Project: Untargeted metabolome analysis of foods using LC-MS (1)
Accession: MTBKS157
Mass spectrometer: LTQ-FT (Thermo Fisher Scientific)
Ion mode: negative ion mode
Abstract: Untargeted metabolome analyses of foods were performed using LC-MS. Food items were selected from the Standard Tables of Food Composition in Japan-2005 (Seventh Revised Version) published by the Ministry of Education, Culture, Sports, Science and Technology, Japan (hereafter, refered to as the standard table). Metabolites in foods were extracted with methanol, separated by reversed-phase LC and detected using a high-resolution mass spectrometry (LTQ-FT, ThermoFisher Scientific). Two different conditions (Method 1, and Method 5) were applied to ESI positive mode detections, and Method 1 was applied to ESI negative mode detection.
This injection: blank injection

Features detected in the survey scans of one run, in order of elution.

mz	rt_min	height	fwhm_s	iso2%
426.243	94.20	8.0e2	57	-
842.119	94.20	7.3e2	34	-
675.523	94.20	6.0e2	77	-
1110.359	94.25	2.0e3	14	-
560.170	94.25	2.0e3	14	-
574.176	94.25	1.8e3	14	-
514.165	94.25	1.7e3	17	-
804.469	94.25	1.5e3	14	-
818.486	94.25	1.3e3	14	-
690.516	94.25	1.3e3	19	-
527.076	94.25	1.2e3	105	-
620.145	94.25	9.5e2	14	-
558.585	94.25	8.2e2	37	-
690.546	94.29	1.6e3	22	-
298.247	94.34	1.0e3	60	-
789.184	94.34	1.0e3	28	-
361.278	94.34	6.5e2	46	-
341.215	94.34	5.9e2	68	-
358.250	94.39	7.7e2	45	-
253.217	94.39	7.1e2	23	-
481.974	94.44	2.1e3	58	-
313.239	94.44	2.0e3	98	-
267.233	94.44	1.5e3	146	-
421.263	94.44	8.1e2	17	-
445.239	94.44	8.0e2	37	-
403.216	94.44	5.9e2	17	-
329.252	94.44	5.8e2	85	-
444.227	94.44	4.8e2	17	-
340.240	94.48	1.3e3	12	-
211.207	94.48	9.9e2	22	-
799.533	94.48	8.5e2	54	-
225.222	94.48	7.0e2	45	-
1065.995	94.48	6.4e2	20	-
545.970	94.48	6.3e2	20	-
570.104	94.48	6.1e2	66	-
325.257	94.48	5.8e2	23	-
367.195	94.48	4.9e2	60	-
690.533	94.53	1.4e3	14	-
613.808	94.53	1.2e3	23	-
504.109	94.53	6.4e2	11	-
345.228	94.53	6.0e2	20	-
737.508	94.53	5.1e2	25	-
359.263	94.58	6.4e2	20	-
521.220	94.63	7.6e2	34	-
408.269	94.67	1.5e3	52	-
255.197	94.67	1.2e3	98	-
447.297	94.67	5.5e2	20	-
538.096	94.72	1.3e3	25	-
340.239	94.72	1.0e3	38	-
596.110	94.72	8.8e2	44	-
480.962	94.72	8.3e2	25	-
1354.017	94.77	1.8e3	23	-
876.386	94.77	1.5e3	55	-
864.404	94.77	1.3e3	50	-
211.207	94.77	8.7e2	47	-
358.250	94.77	7.1e2	33	-
561.638	94.81	2.1e3	24	-
817.440	94.81	2.0e3	16	-
1348.942	94.81	1.9e3	30	-
790.490	94.81	1.7e3	30	-
552.438	94.81	1.5e3	56	-
790.454	94.81	1.4e3	22	-
424.956	94.81	1.4e3	17	-
448.262	94.81	1.4e3	41	-
764.466	94.81	1.3e3	19	-
394.601	94.81	1.2e3	34	-
494.124	94.81	1.2e3	16	-
1124.735	94.81	1.2e3	32	-
1351.476	94.81	1.0e3	16	-
598.108	94.81	8.9e2	22	-
450.226	94.81	8.7e2	99	-
819.438	94.81	8.6e2	53	-
868.427	94.81	7.6e2	22	-
554.109	94.81	6.0e2	28	-
560.169	94.86	2.2e3	27	-
479.854	94.86	2.1e3	52	-
524.193	94.86	2.1e3	22	-
564.723	94.86	2.1e3	38	-
794.440	94.86	2.0e3	19	-
1129.421	94.86	1.8e3	24	-
552.443	94.86	1.7e3	19	-
1381.058	94.86	1.7e3	31	-
1118.884	94.86	1.5e3	16	-
602.171	94.86	1.5e3	64	-
450.790	94.86	1.5e3	33	-
791.493	94.86	1.4e3	16	-
789.195	94.86	1.4e3	17	-
774.496	94.86	1.4e3	16	-
574.176	94.86	1.3e3	16	-
520.090	94.86	1.2e3	53	-
782.453	94.86	1.1e3	44	-
670.717	94.86	1.1e3	19	-
520.969	94.86	1.1e3	44	-
516.729	94.86	1.1e3	38	-
963.544	94.86	1.0e3	101	-
127.332	94.86	1.0e3	27	-
836.478	94.86	9.9e2	33	-
781.463	94.86	8.8e2	30	-
836.428	94.86	7.1e2	27	-
845.399	94.86	7.0e2	35	-
